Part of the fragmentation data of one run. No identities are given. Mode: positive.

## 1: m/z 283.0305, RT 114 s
mz,intensity
89.0602,396
112.1452,69
133.0852,91
216.9953,65
219.9411,131
219.9616,77
232.1740,79
268.9785,999

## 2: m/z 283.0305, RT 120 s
mz,intensity
89.0601,399
122.9331,78
196.2140,82
219.9455,261
266.9983,120
268.9783,999

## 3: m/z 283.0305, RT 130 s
mz,intensity
89.0602,475
219.9496,254
266.9998,142
268.9782,999

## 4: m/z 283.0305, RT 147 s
mz,intensity
57.9292,70
89.0602,513
147.1098,79
156.9343,85
224.2781,121
266.9993,131
268.9785,999
274.0607,85

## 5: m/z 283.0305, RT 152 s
mz,intensity
89.0602,310
133.0855,105
219.9416,160
267.0000,141
268.9781,999

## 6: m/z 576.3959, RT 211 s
mz,intensity
74.0970,999
83.9927,57
217.2107,229
217.2361,113
303.3450,70
415.9987,78
482.1622,66

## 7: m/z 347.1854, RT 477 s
mz,intensity
186.1033,208
187.0754,906
199.0756,69
219.1014,741
224.2778,94
269.1533,205
300.2360,58
301.1799,75
315.1584,999
347.1842,680

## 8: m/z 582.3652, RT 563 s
mz,intensity
52.8927,68
56.8931,57
155.1483,77
177.8882,68
242.7379,60
303.3416,94
368.1209,57
394.2197,67
429.3191,999
513.9922,71

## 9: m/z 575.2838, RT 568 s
mz,intensity
63.9188,43
101.8578,37
142.9386,39
281.2666,39
303.3422,51
455.3329,126
575.2841,999

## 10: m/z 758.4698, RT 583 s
mz,intensity
60.0813,29
86.0970,145
125.0002,70
184.0733,867
217.8148,54
605.4235,999

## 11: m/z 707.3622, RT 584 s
mz,intensity
69.9339,14
98.1342,17
142.9383,19
184.0735,45
217.0270,107
239.0861,16
303.3296,29
341.9163,18
587.4119,228
707.3620,999

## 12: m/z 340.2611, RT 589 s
mz,intensity
57.0706,122
74.0970,999
98.9846,422
155.0471,41
221.9459,43

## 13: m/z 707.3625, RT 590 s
mz,intensity
59.9859,24
64.0510,25
69.0700,22
79.9385,24
184.0733,106
217.0204,173
303.3132,34
587.4116,227
632.4594,30
707.3616,999

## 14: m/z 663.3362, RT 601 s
mz,intensity
169.8530,44
184.0729,54
264.0368,41
303.3234,117
366.6929,38
510.0485,46
522.4616,41
543.3871,213
646.6051,41
663.3364,999

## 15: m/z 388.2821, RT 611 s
mz,intensity
67.0150,51
74.0971,180
89.0602,56
186.8020,58
217.1145,374
283.9420,65
303.3351,103
388.2837,999

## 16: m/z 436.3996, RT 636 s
mz,intensity
57.0706,101
74.0970,999
87.0444,36
184.0285,21
217.2035,125
303.3313,37

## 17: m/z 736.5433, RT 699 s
mz,intensity
57.0706,121
74.0971,999
383.1387,37
439.2031,56
495.2653,107
551.3274,51
607.3903,35

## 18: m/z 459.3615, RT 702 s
mz,intensity
57.0705,79
74.0970,999
110.8627,54
179.9809,59
196.7877,60
217.1288,89
217.1546,317
303.3187,104
390.7933,61
443.1804,69

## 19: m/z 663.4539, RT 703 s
mz,intensity
55.0286,50
57.0706,243
303.3442,61
327.0779,409
383.1407,579
439.2032,711
495.2661,999
551.3283,417
607.3888,108
663.4511,38

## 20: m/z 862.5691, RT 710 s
mz,intensity
74.0972,66
87.8614,52
107.9223,46
184.0732,112
220.1618,139
325.2354,99
449.3129,55
563.4644,999

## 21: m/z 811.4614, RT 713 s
mz,intensity
184.0733,56
198.9656,41
270.9860,154
273.1809,40
288.9970,41
301.2113,34
329.0279,257
555.2206,324
583.2524,485
811.4611,999

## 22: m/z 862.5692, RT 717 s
mz,intensity
152.9557,50
184.0735,84
303.3365,140
323.9194,56
325.2354,117
353.2669,60
551.2442,57
563.4650,999
709.4688,78
789.4747,52

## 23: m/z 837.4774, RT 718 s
mz,intensity
197.1763,63
198.9645,70
270.9860,157
303.3204,176
329.0295,259
581.2351,186
583.2521,500
611.4588,188
826.5815,61
837.4749,999

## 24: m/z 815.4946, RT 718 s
mz,intensity
57.0703,54
80.0481,50
179.9367,52
196.7892,62
351.2491,121
589.4794,999

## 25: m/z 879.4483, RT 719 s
mz,intensity
198.9643,59
270.9854,137
273.1804,54
301.2127,49
329.0276,238
345.0252,46
555.2221,290
583.2532,426
806.1506,54
811.4630,999

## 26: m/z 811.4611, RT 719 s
mz,intensity
184.0739,29
198.9642,37
270.9857,168
273.1807,52
288.9967,45
301.2115,42
329.0275,224
555.2206,312
583.2526,505
811.4614,999

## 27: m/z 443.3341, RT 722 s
mz,intensity
79.9115,38
84.0291,39
171.0137,46
185.0303,92
303.3288,155
408.8910,44
443.3350,999

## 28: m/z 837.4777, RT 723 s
mz,intensity
74.0966,40
270.9865,157
303.3302,174
329.0266,147
394.7633,59
581.2323,278
583.2548,438
611.4614,118
837.4767,999

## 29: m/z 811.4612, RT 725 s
mz,intensity
198.9645,45
270.9857,159
273.1801,56
286.9815,24
288.9969,48
301.2119,46
329.0277,242
555.2208,336
583.2521,483
811.4612,999

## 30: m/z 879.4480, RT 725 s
mz,intensity
157.0898,32
270.9857,165
273.1790,32
329.0272,150
555.1357,31
555.2223,329
577.9594,31
583.2537,417
811.2880,46
811.4611,999

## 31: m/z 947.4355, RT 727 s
mz,intensity
148.9249,73
270.9871,108
303.3423,92
329.0267,100
345.0213,51
345.7003,45
555.2244,203
583.2541,360
794.9164,45
811.4626,999

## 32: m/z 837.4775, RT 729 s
mz,intensity
198.9665,50
270.9855,176
299.1955,46
303.3436,67
329.0283,278
570.5042,35
581.2379,270
583.2519,431
611.4692,86
837.4763,999

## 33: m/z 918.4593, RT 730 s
mz,intensity
148.9258,122
168.0516,55
202.9627,50
224.8910,59
270.9863,156
329.0273,195
345.0203,110
555.2231,257
583.2523,386
811.4620,999

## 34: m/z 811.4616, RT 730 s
mz,intensity
198.9647,50
228.9751,29
270.9858,205
273.1797,70
288.9955,51
301.2111,42
329.0276,290
555.2210,347
583.2521,535
811.4612,999

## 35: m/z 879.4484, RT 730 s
mz,intensity
270.9855,129
273.1819,30
288.9972,30
303.3092,37
303.3508,36
329.0270,173
555.2209,285
583.2534,400
811.2872,37
811.4617,999

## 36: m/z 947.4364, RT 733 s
mz,intensity
148.9245,56
232.9465,41
270.9859,117
303.3498,50
329.0271,152
345.0191,63
555.2224,229
583.2526,353
719.8103,34
811.4606,999

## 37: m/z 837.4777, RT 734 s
mz,intensity
93.0507,48
198.9664,47
270.9851,197
299.1976,68
301.2103,48
329.0274,264
581.2352,320
583.2524,478
611.4646,45
837.4755,999

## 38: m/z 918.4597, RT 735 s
mz,intensity
148.9255,158
172.9967,51
270.9850,115
303.3386,47
329.0278,157
345.0213,143
555.2211,250
583.1508,52
583.2523,414
811.4618,999

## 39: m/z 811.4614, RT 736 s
mz,intensity
198.9647,40
270.9859,191
273.1800,52
286.9808,22
288.9967,51
301.2115,42
329.0276,268
555.2213,355
583.2524,555
811.4614,999

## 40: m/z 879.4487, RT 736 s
mz,intensity
148.9260,21
270.9860,146
273.1800,52
301.2119,41
303.3399,30
329.0273,181
345.0224,34
555.2203,258
583.2525,457
811.4613,999

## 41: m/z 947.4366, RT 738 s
mz,intensity
148.9257,60
270.9865,97
273.1815,45
303.3111,37
303.3457,52
329.0274,133
345.0239,48
555.2204,225
583.2529,314
811.4622,999

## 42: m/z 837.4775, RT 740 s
mz,intensity
93.0507,46
270.9862,196
286.9809,38
288.9957,39
299.1961,58
329.0278,264
581.2374,279
583.2524,537
609.2700,44
837.4775,999

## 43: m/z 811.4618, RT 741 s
mz,intensity
198.9649,45
270.9858,209
273.1804,60
286.9804,30
288.9966,53
301.2113,41
329.0276,320
555.2209,387
583.2522,578
811.4610,999

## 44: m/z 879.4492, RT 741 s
mz,intensity
198.9649,24
270.9858,131
273.1802,40
286.9809,22
288.9966,22
301.2104,38
329.0277,168
555.2208,253
583.2521,439
811.4615,999

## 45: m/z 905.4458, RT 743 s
mz,intensity
198.9651,95
270.9865,309
329.0278,555
347.1951,125
581.2341,160
583.2483,228
603.2214,738
629.2353,404
837.4788,584
905.4468,999

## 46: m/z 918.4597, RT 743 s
mz,intensity
74.0970,51
148.9256,123
270.9857,116
303.3325,65
329.0276,187
345.0210,109
466.5654,39
555.2189,230
583.2515,384
811.4605,999

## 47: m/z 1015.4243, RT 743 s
mz,intensity
148.9255,80
270.9852,84
301.2130,59
303.3211,66
329.0277,136
345.0195,50
555.2179,197
583.2515,313
678.6250,37
811.4615,999

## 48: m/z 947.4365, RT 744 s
mz,intensity
148.9264,78
270.9861,87
273.1803,31
301.2102,26
303.3403,36
329.0273,127
345.0244,51
555.2219,254
583.2521,367
811.4619,999

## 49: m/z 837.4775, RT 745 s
mz,intensity
93.0505,46
198.9655,48
270.9858,212
288.9963,42
299.1976,72
301.2120,42
329.0279,312
581.2368,365
583.2523,586
837.4761,999

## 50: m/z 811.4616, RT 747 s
mz,intensity
198.9648,45
270.9857,196
273.1802,57
286.9807,29
288.9965,56
301.2120,45
329.0276,287
555.2209,355
583.2521,514
811.4612,999

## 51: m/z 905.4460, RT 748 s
mz,intensity
270.9865,297
321.1781,78
329.0278,500
347.1947,79
581.2335,206
583.2524,374
603.2225,565
629.2379,329
837.4769,999
905.4454,937

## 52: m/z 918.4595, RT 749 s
mz,intensity
74.0971,51
148.9252,126
270.9856,126
273.1801,54
329.0261,188
345.0232,125
555.2209,258
583.2518,432
811.4608,999
918.4634,118

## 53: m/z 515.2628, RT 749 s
mz,intensity
68.0349,40
142.9385,186
248.9248,38
303.3233,118
392.1367,43
395.3125,84
515.2630,999

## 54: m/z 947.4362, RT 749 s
mz,intensity
148.9255,66
270.9847,113
288.9963,39
303.3112,53
303.3519,44
329.0270,127
345.0220,68
555.2215,204
583.2528,333
811.4618,999

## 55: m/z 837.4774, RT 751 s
mz,intensity
93.0504,42
198.9650,44
270.9864,205
288.9959,47
299.1957,44
301.2115,40
329.0282,249
581.2386,285
583.2527,485
837.4771,999

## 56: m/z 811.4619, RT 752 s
mz,intensity
198.9648,34
228.9757,26
270.9859,188
273.1808,52
288.9961,50
301.2113,39
329.0277,266
555.2209,338
583.2522,490
811.4612,999

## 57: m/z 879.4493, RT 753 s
mz,intensity
270.9856,90
273.1802,31
288.9966,33
303.3396,23
329.0273,151
345.0229,21
555.2210,246
583.2520,361
811.4608,999

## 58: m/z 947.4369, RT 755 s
mz,intensity
148.9257,61
232.9455,38
270.9865,122
303.3365,69
329.0280,198
345.0232,46
555.2207,250
583.2518,331
811.2885,40
811.4609,999

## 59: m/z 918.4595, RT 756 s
mz,intensity
148.9261,163
270.9865,161
301.2116,56
329.0281,232
345.0233,150
555.2227,290
583.2537,475
765.5295,64
811.4629,999
918.4678,114

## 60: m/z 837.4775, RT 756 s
mz,intensity
74.0969,62
198.9656,48
270.9850,188
288.9944,39
299.1959,55
301.2106,41
329.0273,254
581.2358,318
583.2518,532
837.4766,999

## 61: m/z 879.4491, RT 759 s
mz,intensity
198.9655,22
270.9861,147
273.1804,47
288.9954,25
301.2130,31
329.0272,161
555.2217,238
583.2519,361
811.4619,999

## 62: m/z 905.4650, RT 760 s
mz,intensity
65.0656,44
270.9860,223
301.2083,56
329.0265,396
581.2365,257
583.2523,459
603.2178,132
629.2341,75
837.4765,999
905.4595,236

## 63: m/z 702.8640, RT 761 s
mz,intensity
74.0043,47
90.9771,616
158.9639,536
184.0729,123
226.9513,999
362.9244,84
645.8865,69

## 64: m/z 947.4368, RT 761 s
mz,intensity
148.9257,50
249.7635,24
270.9871,100
303.3105,44
303.3508,35
329.0281,152
345.0227,51
555.2223,244
583.2545,344
811.4616,999

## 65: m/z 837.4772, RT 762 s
mz,intensity
74.0970,73
93.0505,43
168.9546,33
270.9858,176
288.9983,37
299.1968,53
329.0279,252
581.2375,257
583.2524,457
837.4770,999

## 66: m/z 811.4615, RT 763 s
mz,intensity
184.0737,44
198.9647,49
270.9857,219
273.1802,67
288.9965,53
301.2122,47
329.0275,289
555.2208,359
583.2521,560
811.4607,999

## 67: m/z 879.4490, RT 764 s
mz,intensity
198.9635,21
270.9854,135
273.1808,28
288.9968,44
301.2108,25
303.3053,26
329.0273,217
555.2212,257
583.2520,404
811.4611,999

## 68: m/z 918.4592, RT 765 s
mz,intensity
148.9257,134
270.9850,163
329.0266,174
345.0231,148
555.2195,281
583.2538,461
584.2606,67
765.5298,72
811.4606,999
918.4676,140

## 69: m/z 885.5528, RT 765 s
mz,intensity
194.7864,168
270.9853,349
318.3312,154
329.0270,551
460.2299,199
473.2311,161
513.8901,145
583.2529,999
629.2309,339
825.5295,698

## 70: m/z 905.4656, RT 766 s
mz,intensity
200.2126,40
270.9858,163
303.3162,37
322.7294,39
329.0271,241
368.0318,45
581.2366,280
583.2518,344
603.2170,72
837.4758,999

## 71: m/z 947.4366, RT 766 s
mz,intensity
148.9255,78
270.9859,137
303.3154,57
303.3488,32
329.0269,175
345.0226,63
555.2205,302
583.2529,396
811.2908,37
811.4615,999

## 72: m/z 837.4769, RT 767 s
mz,intensity
184.0736,50
198.9650,44
270.9857,199
299.1971,71
301.2126,51
303.3330,52
329.0278,266
581.2349,336
583.2520,576
837.4756,999

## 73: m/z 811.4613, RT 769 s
mz,intensity
184.0732,40
198.9646,54
270.9857,205
273.1799,63
288.9969,53
301.2111,48
329.0276,290
555.2208,394
583.2520,543
811.4612,999

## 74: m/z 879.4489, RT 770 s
mz,intensity
270.9855,138
273.1811,43
288.9965,40
301.2110,30
329.0278,202
345.0255,20
555.2215,262
583.2526,397
811.4618,999

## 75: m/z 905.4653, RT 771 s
mz,intensity
74.0972,58
270.9859,188
303.3300,157
329.0269,237
507.0812,43
581.2380,248
583.2510,427
824.2677,40
837.4755,999
843.9443,40

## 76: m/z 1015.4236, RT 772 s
mz,intensity
94.9305,24
148.9262,30
270.9856,63
329.0275,78
345.0211,57
461.2484,36
555.2185,208
583.2547,267
811.4617,999

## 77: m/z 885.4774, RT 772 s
mz,intensity
86.0969,104
198.9671,69
270.9855,222
311.1664,69
329.0277,298
527.2939,81
583.2523,601
629.2375,332
761.9802,68
885.4740,999

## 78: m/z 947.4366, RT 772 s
mz,intensity
148.9257,61
270.9842,94
273.1810,49
303.3083,44
303.3456,37
329.0280,144
345.0201,47
555.2202,218
583.2532,339
811.4617,999

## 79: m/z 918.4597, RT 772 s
mz,intensity
148.9257,150
218.2148,230
270.9859,149
303.3208,67
329.0290,192
345.0228,143
555.2220,348
583.2503,476
584.2601,59
811.4626,999

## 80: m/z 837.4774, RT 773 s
mz,intensity
93.0507,41
198.9650,47
270.9858,191
288.9977,53
299.1962,37
301.2122,38
329.0279,289
581.2341,363
583.2519,547
837.4769,999

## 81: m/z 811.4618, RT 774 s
mz,intensity
184.0734,51
198.9648,48
270.9859,224
273.1799,62
288.9968,61
301.2113,44
329.0276,334
555.2211,402
583.2521,590
811.4611,999

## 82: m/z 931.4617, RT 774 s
mz,intensity
125.9360,52
198.9651,53
270.9854,237
303.3094,45
303.3416,65
308.9917,43
329.0278,401
347.1954,191
629.2361,937
931.4613,999

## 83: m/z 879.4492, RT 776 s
mz,intensity
148.9258,24
216.9768,76
270.9857,117
273.1794,40
288.9946,24
301.2105,33
329.0270,167
555.2223,248
583.2523,362
811.4615,999

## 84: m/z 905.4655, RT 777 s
mz,intensity
93.0505,52
119.0855,43
126.9527,38
161.2018,42
270.9856,110
303.3315,132
329.0283,164
581.2345,264
583.2524,415
837.4763,999

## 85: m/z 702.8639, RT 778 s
mz,intensity
61.9397,43
90.9773,735
158.9642,617
162.8602,41
184.0740,141
226.9518,999
270.8434,42
304.2332,43
362.9271,66
438.4315,46

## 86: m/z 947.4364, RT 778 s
mz,intensity
148.9262,54
270.9857,110
273.1803,29
288.9973,27
329.0286,146
345.0234,50
555.2218,168
583.2518,271
811.2872,40
811.4619,999

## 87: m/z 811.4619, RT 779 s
mz,intensity
184.0735,51
198.9649,47
270.9858,208
273.1801,59
288.9966,50
301.2101,31
329.0275,282
555.2208,356
583.2521,524
811.4612,999

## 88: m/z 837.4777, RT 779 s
mz,intensity
93.0509,34
198.9647,33
270.9857,204
288.9976,54
299.1960,57
301.2116,43
329.0278,289
581.2358,296
583.2522,506
837.4769,999

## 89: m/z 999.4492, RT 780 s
mz,intensity
191.0280,47
241.1316,46
270.9857,120
288.9953,61
329.0266,233
347.1949,138
629.2363,790
931.4627,999

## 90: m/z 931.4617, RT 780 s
mz,intensity
198.9654,62
228.9772,45
270.9861,265
286.9818,58
288.9968,58
303.3319,98
329.0278,417
347.1961,183
629.2363,999
931.4610,986

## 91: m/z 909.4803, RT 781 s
mz,intensity
67.0550,71
67.9546,65
146.9821,78
325.2148,117
327.6949,66
381.2436,110
399.2491,290
539.2418,87
619.4658,103
683.4641,999

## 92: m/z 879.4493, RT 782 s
mz,intensity
198.9656,33
270.9858,118
273.1803,53
288.9964,30
301.2110,41
303.3083,26
329.0273,169
555.2223,271
583.2529,423
811.4612,999

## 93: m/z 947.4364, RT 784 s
mz,intensity
148.9263,40
270.9847,116
273.1789,42
303.3382,47
329.0290,157
345.0238,72
555.2205,267
583.2521,386
811.2876,51
811.4620,999

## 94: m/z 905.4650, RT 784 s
mz,intensity
93.0504,33
127.9751,35
239.0284,37
270.9849,98
299.1945,41
329.0283,181
581.2399,261
583.2532,350
692.4933,37
837.4756,999

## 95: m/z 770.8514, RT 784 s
mz,intensity
90.9771,589
158.9641,618
184.0737,100
226.9512,999
294.9360,48
303.3224,122
362.9259,125
430.7700,47
467.0107,52
613.3535,49

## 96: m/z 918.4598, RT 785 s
mz,intensity
148.9255,143
270.9864,154
303.3396,121
329.0270,160
345.0216,151
551.2632,72
552.2689,93
555.2198,239
583.2536,471
811.4616,999

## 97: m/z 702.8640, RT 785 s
mz,intensity
90.9771,618
158.9642,559
184.0735,111
226.9515,999
246.2972,39
303.3144,60
303.3485,41
340.7892,34
362.9266,47
494.7040,33

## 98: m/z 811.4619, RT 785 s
mz,intensity
184.0730,57
198.9648,36
270.9857,191
273.1799,53
288.9969,35
301.2113,45
329.0276,236
555.2211,378
583.2526,536
811.4613,999

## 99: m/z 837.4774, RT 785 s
mz,intensity
93.0507,38
184.0740,49
270.9861,212
288.9972,59
299.1958,87
301.2127,43
329.0275,291
581.2371,312
583.2526,555
837.4770,999

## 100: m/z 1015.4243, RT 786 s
mz,intensity
148.9250,42
201.0580,32
226.9508,29
270.9855,93
273.1811,56
329.0271,133
555.2205,212
583.2523,299
811.4618,999

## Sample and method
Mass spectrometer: Q Exactive HF
Run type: blank
Title: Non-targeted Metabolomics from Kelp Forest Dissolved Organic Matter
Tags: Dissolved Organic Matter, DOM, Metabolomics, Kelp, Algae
